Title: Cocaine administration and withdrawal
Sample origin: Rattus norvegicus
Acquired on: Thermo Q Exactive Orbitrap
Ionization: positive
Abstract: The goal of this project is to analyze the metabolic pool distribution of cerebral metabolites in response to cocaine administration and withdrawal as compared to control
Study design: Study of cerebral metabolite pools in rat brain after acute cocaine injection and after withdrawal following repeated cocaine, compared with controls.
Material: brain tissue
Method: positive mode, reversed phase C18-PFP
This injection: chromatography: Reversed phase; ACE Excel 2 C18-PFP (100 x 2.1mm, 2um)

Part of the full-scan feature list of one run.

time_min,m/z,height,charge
2.82,371.3,5.5e4,-
2.82,882.0,4.9e4,1
2.82,694.3,4.1e4,1
2.82,982.9,3.5e4,-
2.82,459.1,3.5e4,-
2.82,872.4,3.3e4,-
2.82,805.5,3.0e4,-
2.83,545.9,1.2e5,-
2.83,768.3,7.8e4,-
2.83,574.5,7.3e4,-
2.83,950.2,6.9e4,-
2.83,212.2,5.3e4,-
2.83,550.0,5.0e4,-
2.83,873.7,4.7e4,-
2.83,499.6,4.4e4,-
2.83,430.3,4.3e4,-
2.83,792.3,4.2e4,-
2.83,733.5,4.2e4,-
2.83,512.8,3.8e4,-
2.83,341.3,3.6e4,1
2.83,234.1,3.4e4,-
2.83,896.5,3.4e4,-
2.83,440.6,2.8e4,-
2.83,402.3,2.8e4,-
2.84,550.5,1.3e5,-
2.84,524.0,1.3e5,1
2.84,605.3,1.2e5,1
2.84,636.4,1.1e5,-
2.84,709.9,6.5e4,-
2.84,340.3,6.1e4,-
2.84,535.6,4.7e4,-
2.84,614.7,4.6e4,-
2.84,896.8,4.1e4,-
2.84,526.8,3.8e4,-
2.84,216.1,3.4e4,-
2.84,971.9,3.2e4,-
2.84,791.9,2.8e4,-
2.84,454.4,1.1e5,-
2.84,673.0,9.6e4,-
2.84,702.2,5.3e4,-
